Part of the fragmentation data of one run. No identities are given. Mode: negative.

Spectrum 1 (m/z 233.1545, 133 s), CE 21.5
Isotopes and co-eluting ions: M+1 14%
83.0488, 1; 99.0071, 1; 103.0382, 1; 111.0075, 1; 159.0654, 1; 163.0327, 1; 188.9413, 1; 233.1544, 100

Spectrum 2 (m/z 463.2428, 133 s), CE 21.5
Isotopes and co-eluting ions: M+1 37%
162.0248, 2; 163.0325, 100; 463.2431, 3

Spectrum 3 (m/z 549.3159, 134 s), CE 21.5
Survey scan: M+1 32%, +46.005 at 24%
68.9656, 16; 163.0325, 100; 549.3172, 7

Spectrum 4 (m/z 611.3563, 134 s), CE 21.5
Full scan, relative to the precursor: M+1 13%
112.9840, 4; 115.9192, 5; 158.9750, 2; 163.0324, 9; 293.1451, 3; 293.1794, 100; 317.1677, 3

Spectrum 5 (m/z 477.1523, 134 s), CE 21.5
53.0324, 3; 100.9321, 3; 115.9196, 5; 158.9743, 9; 163.0326, 6; 196.0368, 2; 214.0481, 3; 279.2329, 32; 280.2364, 100

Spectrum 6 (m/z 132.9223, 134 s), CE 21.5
69.0175, 11; 100.9321, 10; 115.9194, 100; 116.9196, 3; 132.9222, 22

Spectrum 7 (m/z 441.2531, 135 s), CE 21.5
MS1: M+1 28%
112.9841, 2; 154.8942, 1; 163.0325, 2; 164.0370, 1; 165.0280, 1; 293.1797, 3; 396.1539, 1; 441.2533, 100

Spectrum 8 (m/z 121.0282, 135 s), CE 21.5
76.9571, 1; 89.0352, 1; 94.0285, 5; 96.8929, 1; 121.0282, 100

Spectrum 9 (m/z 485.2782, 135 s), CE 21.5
53.9176, 6; 53.9210, 4; 112.9843, 8; 131.0605, 4; 147.0552, 4; 163.0326, 100; 233.1122, 3; 321.2070, 4; 337.1847, 7; 467.2368, 12

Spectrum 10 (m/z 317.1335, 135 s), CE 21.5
147.0553, 15; 159.0550, 2; 162.0246, 13; 163.0325, 100; 219.0597, 3; 255.1867, 4; 275.1223, 3; 289.1746, 59

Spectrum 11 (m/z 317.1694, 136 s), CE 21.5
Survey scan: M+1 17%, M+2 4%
147.0553, 8; 162.0245, 7; 163.0325, 53; 219.0589, 2; 255.1866, 2; 275.1229, 2; 289.1746, 31; 317.1694, 100

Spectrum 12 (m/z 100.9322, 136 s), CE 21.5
99.9244, 32; 100.8985, 1; 100.9246, 32; 100.9322, 100; 100.9629, 1

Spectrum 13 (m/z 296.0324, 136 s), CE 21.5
53.0246, 1; 69.0686, 14; 69.0728, 4; 85.9523, 1; 153.8343, 1; 155.0848, 1; 157.0001, 1; 171.1020, 4; 195.1386, 3; 196.1419, 2; 239.0717, 2; 251.1999, 1; 252.2052, 1; 277.2172, 10; 278.2222, 4; 296.0322, 100

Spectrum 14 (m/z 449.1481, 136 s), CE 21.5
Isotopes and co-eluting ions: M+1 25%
163.0325, 100

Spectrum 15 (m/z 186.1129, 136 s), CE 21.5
96.0350, 2; 97.0639, 2; 99.9243, 5; 125.0960, 66; 142.0941, 4; 142.8970, 8; 158.8922, 8; 169.0858, 3; 186.1128, 100

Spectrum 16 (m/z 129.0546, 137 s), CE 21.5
52.0457, 17; 57.0328, 28; 84.9838, 22; 85.0282, 60; 99.9242, 100; 129.0546, 44

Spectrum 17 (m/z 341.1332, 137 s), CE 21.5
55.9575, 2; 70.9091, 13; 70.9133, 4; 75.0072, 4; 83.9456, 2; 99.9989, 3; 129.0545, 11; 146.9223, 9; 149.9357, 7; 160.0075, 2; 163.0325, 100; 192.9282, 6; 193.9268, 8; 206.8738, 4; 227.1278, 21; 238.0667, 7; 292.3127, 3; 295.2273, 12; 297.2441, 8; 327.1144, 3; 341.1339, 80

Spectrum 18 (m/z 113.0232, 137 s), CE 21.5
68.9942, 100

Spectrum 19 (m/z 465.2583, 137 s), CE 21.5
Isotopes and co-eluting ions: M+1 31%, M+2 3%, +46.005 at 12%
163.0325, 100; 465.2600, 2

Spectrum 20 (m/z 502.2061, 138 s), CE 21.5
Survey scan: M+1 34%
150.0009, 44; 163.0326, 6; 351.1968, 100

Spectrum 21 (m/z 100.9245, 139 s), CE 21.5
70.9996, 4; 100.9246, 100

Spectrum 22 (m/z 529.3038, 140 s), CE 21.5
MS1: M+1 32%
61.9868, 3; 100.9321, 3; 109.9930, 1; 112.9841, 10; 113.0231, 3; 115.9195, 7; 158.9746, 16; 163.0322, 7; 165.0285, 2; 165.9785, 1; 220.1918, 1; 249.0618, 2; 279.2332, 4; 469.3004, 1; 529.3048, 100

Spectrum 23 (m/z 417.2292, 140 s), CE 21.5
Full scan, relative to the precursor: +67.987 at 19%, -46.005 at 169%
57.9742, 15; 100.9321, 19; 112.9837, 9; 115.9194, 54; 162.0252, 15; 163.0326, 79; 199.8502, 13; 246.9634, 100; 247.9645, 7; 257.1180, 8; 260.0988, 9; 353.2110, 16; 371.2239, 24; 389.2263, 23

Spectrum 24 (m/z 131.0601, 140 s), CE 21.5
59.0124, 3; 85.0644, 6; 87.0436, 12; 98.9377, 4; 99.9244, 22; 113.9249, 51; 131.0604, 100

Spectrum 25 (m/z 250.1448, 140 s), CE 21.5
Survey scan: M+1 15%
68.9991, 4; 250.1447, 100

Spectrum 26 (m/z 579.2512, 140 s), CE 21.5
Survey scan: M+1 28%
68.9943, 12; 69.0966, 7; 112.9843, 100; 163.0325, 2

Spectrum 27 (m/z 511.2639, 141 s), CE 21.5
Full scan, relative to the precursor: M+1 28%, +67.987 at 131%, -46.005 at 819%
68.9517, 47; 68.9559, 16; 112.9846, 11; 117.0218, 2; 163.0325, 100; 165.0276, 3; 165.9777, 3; 465.2574, 9

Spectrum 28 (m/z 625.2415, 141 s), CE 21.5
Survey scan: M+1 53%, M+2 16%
100.9321, 18; 112.9843, 3; 115.9194, 46; 158.9745, 100; 163.0325, 9; 579.2037, 3

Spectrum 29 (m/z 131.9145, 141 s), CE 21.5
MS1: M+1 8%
99.9244, 9; 100.9321, 7; 115.9194, 100

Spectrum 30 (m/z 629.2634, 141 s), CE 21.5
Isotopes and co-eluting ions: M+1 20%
112.9843, 5; 158.9747, 4; 162.0246, 7; 163.0325, 100; 465.2219, 21; 629.2657, 13

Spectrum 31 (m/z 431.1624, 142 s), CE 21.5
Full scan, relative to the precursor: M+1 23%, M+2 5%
68.9943, 10; 112.9843, 100; 163.0325, 3

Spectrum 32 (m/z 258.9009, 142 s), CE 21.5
99.9243, 5; 200.8582, 100

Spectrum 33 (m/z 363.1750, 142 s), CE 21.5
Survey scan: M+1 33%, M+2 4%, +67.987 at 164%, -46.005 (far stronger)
60.9844, 11; 70.9809, 59; 156.9748, 12; 158.0362, 12; 163.0326, 31; 202.9287, 23; 300.8751, 12; 316.8717, 15; 317.1698, 100

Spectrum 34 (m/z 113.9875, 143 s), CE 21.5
68.9942, 100; 69.9976, 81; 81.1043, 3; 97.9298, 57; 103.0921, 3; 113.9876, 19

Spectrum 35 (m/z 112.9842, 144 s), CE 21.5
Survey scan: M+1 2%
68.9943, 100; 69.1641, 5; 112.9842, 10

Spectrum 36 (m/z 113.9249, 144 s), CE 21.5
58.9217, 1; 68.9942, 19; 69.9976, 17; 73.9587, 1; 97.9300, 12; 113.9249, 100

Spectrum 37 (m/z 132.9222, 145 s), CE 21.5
69.0155, 11; 100.9321, 9; 115.9194, 100; 116.9194, 4; 132.9222, 19

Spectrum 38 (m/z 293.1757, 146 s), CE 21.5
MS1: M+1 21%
71.0123, 9; 112.9843, 11; 195.1753, 3; 220.1468, 11; 221.1319, 2; 221.1541, 66; 235.1696, 4; 236.1050, 100; 275.2020, 8; 293.1777, 100

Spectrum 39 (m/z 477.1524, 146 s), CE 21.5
53.0324, 4; 115.9196, 4; 158.9743, 10; 163.0323, 4; 165.9778, 2; 167.9741, 2; 196.0370, 5; 214.0479, 3; 279.2330, 34; 280.2365, 100

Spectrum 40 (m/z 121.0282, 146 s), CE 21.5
68.9510, 2; 94.0287, 3; 121.0282, 100

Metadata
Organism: Solanum lycopersicum
MS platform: Thermo Q Exactive Plus Orbitrap
Preparation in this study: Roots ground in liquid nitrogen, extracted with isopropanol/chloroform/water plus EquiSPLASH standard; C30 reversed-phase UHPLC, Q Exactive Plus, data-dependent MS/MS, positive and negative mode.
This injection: strain: Moneymaker; extract: isopropanol/chloroform/methanol lipid extraction; method: C30 reversed phase, negative mode; treatment: control (no waterlogging); material: roots
Title: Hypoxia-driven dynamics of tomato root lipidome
